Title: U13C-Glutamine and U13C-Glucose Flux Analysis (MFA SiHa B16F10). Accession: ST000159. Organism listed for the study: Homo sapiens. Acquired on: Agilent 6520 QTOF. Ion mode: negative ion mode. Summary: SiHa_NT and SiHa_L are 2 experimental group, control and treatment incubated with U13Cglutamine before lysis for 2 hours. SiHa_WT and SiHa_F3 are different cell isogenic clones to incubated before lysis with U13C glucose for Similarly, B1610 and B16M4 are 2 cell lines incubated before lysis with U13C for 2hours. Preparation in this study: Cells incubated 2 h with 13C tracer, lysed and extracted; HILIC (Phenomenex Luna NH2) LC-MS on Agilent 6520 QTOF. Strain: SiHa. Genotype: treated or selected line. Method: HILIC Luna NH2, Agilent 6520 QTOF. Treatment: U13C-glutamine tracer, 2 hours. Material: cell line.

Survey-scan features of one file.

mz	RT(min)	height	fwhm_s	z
361.008	6.86	1.1e3	20	-
958.979	6.86	1.0e3	8	-
573.483	6.87	1.8e3	32	-
197.021	6.89	2.4e3	75	-
373.066	6.89	1.9e3	21	-
795.560	6.89	1.4e3	45	-
241.076	6.89	1.1e3	32	-
367.242	6.91	1.3e3	44	-
374.060	6.91	1.1e3	9	-
373.173	6.91	9.8e2	19	-
292.073	6.92	1.9e3	75	-
242.167	6.92	1.4e3	9	-
272.100	6.92	1.3e3	103	-
253.017	6.92	1.3e3	88	-
263.020	6.94	1.1e3	12	-
186.972	6.94	1.1e3	78	-
854.559	6.94	9.4e2	30	-
292.890	6.96	1.4e3	109	-
242.172	6.96	1.3e3	6	-
717.526	6.97	1.8e3	51	1
599.232	6.97	1.6e3	102	1
1000.926	6.97	1.0e3	20	-
536.503	6.97	9.3e2	26	-
289.059	6.99	1.9e3	160	-
243.082	6.99	1.8e3	87	1
319.110	6.99	1.1e3	14	-
390.812	6.99	1.1e3	18	-
393.142	6.99	1.0e3	31	-
574.480	7.01	2.4e3	30	-
599.500	7.01	1.9e3	32	-
276.052	7.01	1.1e3	19	-
468.155	7.01	1.0e3	29	-
694.272	7.04	1.5e3	36	-
286.101	7.04	1.2e3	37	-
388.815	7.04	1.1e3	79	-
208.070	7.06	2.4e3	261	-
939.643	7.06	2.2e3	59	-
442.134	7.06	1.7e3	70	-
407.156	7.06	1.3e3	40	-
367.242	7.06	1.2e3	35	1
115.075	7.06	1.0e3	49	-
459.152	7.07	1.9e3	45	-
699.495	7.07	1.1e3	49	-
352.857	7.07	1.1e3	25	-
173.095	7.09	1.3e3	10	-
640.223	7.11	1.1e3	37	-
727.993	7.11	9.7e2	49	-
176.980	7.12	1.1e3	12	-
326.031	7.14	1.8e3	7	-
940.646	7.14	1.3e3	52	-
209.071	7.16	9.3e2	16	-
443.130	7.17	2.2e3	44	1
289.064	7.17	1.8e3	10	-
156.945	7.17	1.3e3	30	-
212.075	7.17	1.2e3	11	-
519.112	7.17	1.2e3	42	-
345.125	7.19	1.7e3	8	-
847.599	7.19	1.5e3	61	-
262.069	7.21	2.0e3	33	-
399.104	7.21	1.7e3	42	-
93.034	7.21	1.2e3	47	-
209.068	7.21	1.0e3	28	-
249.028	7.22	2.0e3	13	-
116.962	7.24	1.4e3	97	-
331.266	7.26	1.9e3	117	-
280.025	7.26	1.5e3	42	-
291.099	7.26	1.2e3	12	-
347.095	7.26	9.6e2	8	-
618.428	7.27	1.3e3	20	-
276.056	7.27	1.3e3	9	-
382.113	7.27	1.1e3	35	-
203.078	7.29	1.3e3	14	-
274.054	7.29	1.3e3	29	-
407.156	7.29	1.2e3	30	-
171.098	7.31	1.3e3	6	-
286.097	7.31	1.2e3	22	-
325.035	7.31	1.0e3	14	-
193.053	7.32	3.0e3	110	-
832.515	7.34	1.2e3	29	-
291.096	7.34	1.2e3	18	-
846.595	7.36	2.8e3	53	-
361.131	7.36	1.4e3	8	-
406.155	7.37	3.1e3	109	-
331.128	7.37	1.2e3	16	-
194.935	7.37	9.7e2	7	-
243.084	7.37	9.7e2	7	-
1002.921	7.37	9.5e2	68	-
744.545	7.39	1.0e3	19	-
284.269	7.41	9.5e2	12	-
466.148	7.41	9.4e2	17	-
173.957	7.42	2.4e3	146	-
465.159	7.42	1.6e3	13	-
218.023	7.42	1.5e3	26	-
326.030	7.42	1.1e3	20	-
584.166	7.42	1.0e3	44	-
171.102	7.42	9.6e2	10	-
261.057	7.46	1.1e3	26	-
275.105	7.47	1.6e3	107	-
176.982	7.47	1.1e3	19	-
459.148	7.47	1.0e3	19	-
